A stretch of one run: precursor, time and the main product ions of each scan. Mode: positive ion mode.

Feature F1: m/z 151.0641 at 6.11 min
77.0391 164
95.0491 313
96.0531 37
105.0349 999
106.0382 149
149.0582 148

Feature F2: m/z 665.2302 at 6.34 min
335.2181 38
337.1013 717
337.2292 40
338.1055 150
351.1166 999
352.1211 208
353.1256 31
369.1886 26
371.2072 55
663.3996 24

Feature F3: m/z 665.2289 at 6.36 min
233.0695 28
247.0828 30
335.2184 30
337.1019 671
337.2347 36
338.1053 138
351.1167 999
352.1215 153
353.1210 28
353.1983 35
369.1903 42
371.2069 97
372.2128 27
389.2135 28
525.1759 20
663.4249 63

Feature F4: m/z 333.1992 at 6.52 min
105.0329 262
106.0365 29
149.0578 999
150.0608 113
215.0159 43
333.1984 60

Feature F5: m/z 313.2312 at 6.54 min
105.0324 314
106.0355 22
149.0581 999
150.0602 66
215.0213 24
313.2311 133

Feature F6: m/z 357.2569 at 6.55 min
105.0328 259
106.0353 23
163.0732 339
164.0782 13
215.0184 11
355.2817 20
357.2565 999

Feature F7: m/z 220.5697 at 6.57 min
77.0381 74
95.0474 144
105.0330 704
106.0368 61
117.0018 83
150.9813 211
160.9923 121
165.9905 55
168.9928 126
178.9989 334
197.0090 694
202.0105 54
215.0196 999
216.0253 71

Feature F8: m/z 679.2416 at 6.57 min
335.2157 27
337.1002 999
338.1034 199
339.1065 24
365.1310 634
366.1344 130

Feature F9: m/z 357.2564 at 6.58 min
105.0320 672
106.0357 34
163.0733 639
164.0766 60
355.2801 45
357.2561 999

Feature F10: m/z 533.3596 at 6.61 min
105.0331 26
106.0334 20
149.0613 21
163.0713 44
164.0739 19
213.1082 34
227.1277 26
261.1014 20
343.2066 23
362.1208 39
369.1763 21
503.1315 59
531.2790 50
531.3493 161
533.3584 999

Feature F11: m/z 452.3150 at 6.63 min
89.0593 379
101.0991 96
111.0423 80
145.1195 301
155.0674 999
156.0723 102
157.0840 282
163.1296 678
173.0787 235
217.1059 214
255.1541 149
261.1283 149
295.0647 69
317.1915 283
405.1579 86
423.1613 65
449.2442 164
449.2852 98

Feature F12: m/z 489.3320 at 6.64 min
125.0961 38
149.0576 35
215.0251 36
227.1252 41
401.1628 46
419.1717 106
421.1337 79
437.1862 64
487.3157 258
489.3339 999

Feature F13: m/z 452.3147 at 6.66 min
89.0626 166
105.0325 350
111.0439 260
145.1219 219
155.0683 999
156.0707 119
157.0833 282
163.0722 119
163.1295 509
173.0790 106
197.0103 120
217.1014 181
255.1550 249
295.0757 166
296.0780 114
317.1901 274
423.1642 141
449.2778 110

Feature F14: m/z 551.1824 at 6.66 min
105.0317 86
149.0574 999
150.0600 102
193.0815 67
549.3323 20

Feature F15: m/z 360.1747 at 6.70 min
105.0322 945
106.0358 53
160.9899 20
163.0726 999
164.0768 96
178.9984 39
197.0097 80
215.0192 133

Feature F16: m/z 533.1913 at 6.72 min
105.0323 733
106.0356 65
149.0563 49
163.0731 978
164.0760 105
197.0081 93
215.0193 142
301.1043 323
362.1219 999
363.1249 145
381.0961 128
399.1049 513
400.1082 120
503.1295 882
504.1338 275
505.1348 53
521.1397 311
522.1423 115

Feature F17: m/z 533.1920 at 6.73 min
105.0322 805
106.0355 71
149.0569 66
163.0728 999
164.0762 115
178.9982 53
197.0084 107
215.0195 160
301.1049 317
362.1216 845
363.1250 102
381.0958 159
399.1056 536
400.1096 111
503.1298 834
504.1337 237
521.1398 298
522.1445 105

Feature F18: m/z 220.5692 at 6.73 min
77.0379 74
95.0470 138
105.0339 676
106.0384 80
116.9996 42
130.9812 44
132.9706 45
148.9853 59
150.9809 242
160.9900 125
168.9908 146
178.9989 466
180.0017 40
197.0105 715
198.0129 81
212.9785 46
215.0194 999
216.0236 89

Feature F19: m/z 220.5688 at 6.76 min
77.0386 66
95.0473 82
105.0330 860
106.0368 49
150.9824 277
151.9807 41
160.9855 130
164.9614 40
168.0044 49
168.9919 131
178.9979 408
197.0080 721
198.0100 75
214.9676 49
215.0195 999
216.0236 94

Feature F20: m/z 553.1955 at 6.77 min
105.0315 68
106.0483 85
149.0572 471
150.0612 42
163.0710 19
193.0822 38
233.0750 20
333.0887 183
334.0932 45
362.1230 15
370.2854 10
371.2968 11
388.2971 41
389.3043 13
431.1608 147
432.1642 35
553.1954 999

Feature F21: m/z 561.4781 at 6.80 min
109.0997 45
151.1467 35
173.1296 43
279.2266 33
293.2439 50
305.2415 39
307.2561 76
321.2745 54
405.3664 57
419.3778 87
431.3442 41
433.3953 53
449.3551 55
463.3688 55
543.4708 107
544.4720 41
559.3708 278
561.4778 999

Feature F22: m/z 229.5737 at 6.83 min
56.9671 42
77.0383 86
95.0473 115
105.0323 619
106.0387 42
160.9893 129
178.9989 446
197.0080 739
198.0124 63
211.0273 42
215.0194 999
216.0273 50

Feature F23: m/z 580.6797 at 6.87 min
89.0602 233
121.0654 197
124.0811 126
133.0852 448
144.0767 145
147.0792 94
165.0903 87
166.0899 107
177.1106 238
247.2051 214
291.2304 156
407.2019 169
451.2290 196
495.2539 168
578.3632 130
578.6649 999
578.8592 102
579.0003 782

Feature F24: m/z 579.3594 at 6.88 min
89.0600 427
102.0677 151
121.0646 421
124.0807 239
133.0857 999
144.0771 384
146.0930 129
147.0807 143
165.0900 191
166.0901 287
177.1114 368
247.2036 514
291.2303 308
363.1753 183
407.2025 432
451.2313 388
495.2536 225
577.3649 127

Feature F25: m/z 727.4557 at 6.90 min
89.0617 359
102.0700 167
121.0661 232
124.0831 232
133.0877 999
144.0785 248
165.0929 147
166.0933 212
177.1141 469
221.1424 154
247.2091 549
291.2350 486
407.2107 141
451.2378 184
495.2627 157
724.4340 517
724.9377 488
725.4493 220

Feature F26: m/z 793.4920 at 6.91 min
89.0619 39
121.0675 20
124.0820 21
133.0879 104
144.0785 35
166.0928 27
177.1146 53
188.1067 18
221.1418 22
247.2087 69
291.2357 61
407.2108 20
451.2360 27
495.2623 20
790.4735 56
790.9829 70
791.4890 41
793.4836 999

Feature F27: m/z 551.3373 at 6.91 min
89.0615 110
102.0690 65
121.0667 183
124.0811 51
133.0875 240
144.0775 60
147.0822 51
165.0918 64
177.1138 127
247.2088 111
291.2386 77
407.2091 122
451.2392 117
495.2631 71
548.3407 43
549.3234 936
549.6569 619
551.3293 999

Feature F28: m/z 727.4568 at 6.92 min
89.0622 44
102.0701 18
121.0677 29
124.0833 20
133.0889 100
144.0801 27
155.1021 15
165.0938 18
166.0941 22
177.1166 51
247.2102 62
291.2383 48
407.2126 18
451.2400 21
724.4401 72
724.9451 58
725.4488 32
727.4491 999

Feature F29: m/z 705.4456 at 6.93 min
89.0625 35
121.0672 27
124.0833 17
133.0885 88
144.0797 18
165.0951 20
166.0934 17
177.1154 49
247.2106 60
291.2376 41
365.1429 240
366.1468 46
407.2116 17
451.2415 18
702.4266 78
702.9290 58
703.4330 29
705.4355 999

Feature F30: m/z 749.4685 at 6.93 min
89.0621 39
102.0707 15
121.0677 19
124.0837 19
133.0890 97
144.0804 27
165.0946 16
166.0948 27
177.1155 54
188.1065 20
247.2107 61
291.2377 50
407.2150 20
451.2397 22
746.4514 64
746.9561 58
747.4648 33
749.4623 999

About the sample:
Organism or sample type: Homo sapiens
Mass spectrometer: maXis
Study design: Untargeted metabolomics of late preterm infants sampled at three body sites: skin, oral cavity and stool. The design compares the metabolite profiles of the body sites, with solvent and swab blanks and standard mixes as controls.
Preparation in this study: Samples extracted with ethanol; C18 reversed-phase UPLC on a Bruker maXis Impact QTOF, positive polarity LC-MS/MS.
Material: skin swab
Method: C18 RP-UPLC maXis Impact positive mode
Clinical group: healthy late preterm infant
Repository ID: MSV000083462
